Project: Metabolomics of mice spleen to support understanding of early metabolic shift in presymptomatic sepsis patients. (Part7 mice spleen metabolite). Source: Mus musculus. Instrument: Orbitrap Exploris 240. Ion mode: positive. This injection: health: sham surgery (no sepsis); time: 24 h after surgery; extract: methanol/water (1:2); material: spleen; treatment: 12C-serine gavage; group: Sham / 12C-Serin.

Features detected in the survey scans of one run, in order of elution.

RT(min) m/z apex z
5.98 441.198 5.3e5 2
5.98 447.215 5.2e5 3
5.98 556.643 5.1e5 -
5.98 197.129 4.8e5 -
5.98 74.637 4.7e5 -
5.98 462.269 3.0e5 -
5.98 433.302 3.0e5 -
5.99 405.271 1.9e6 -
5.99 225.121 1.8e6 -
5.99 670.319 1.0e6 2
5.99 658.341 9.7e5 3
5.99 332.218 7.2e5 -
5.99 654.853 7.2e5 -
5.99 580.620 6.8e5 3
5.99 483.256 6.8e5 -
5.99 436.569 4.7e5 3
5.99 330.202 3.8e5 -
6.00 362.164 2.4e6 2
6.00 507.269 1.3e6 2
6.00 255.132 1.1e6 -
6.00 256.175 1.0e6 -
6.00 215.139 7.2e5 -
6.00 133.086 6.5e5 -
6.00 458.746 6.2e5 -
6.00 251.106 5.6e5 -
6.00 723.321 5.5e5 -
6.00 120.066 5.4e5 -
6.00 89.060 5.0e5 -
6.00 685.615 4.7e5 -
6.00 415.219 4.5e5 -
6.00 405.680 4.4e5 -
6.01 219.134 2.5e6 -
6.01 229.118 1.4e6 -
6.01 269.111 1.4e6 -
6.01 201.123 1.1e6 -
6.01 595.016 1.0e6 3
6.01 274.212 9.2e5 -
6.01 646.716 9.2e5 3
6.01 371.265 6.2e5 -
6.01 269.096 5.4e5 -
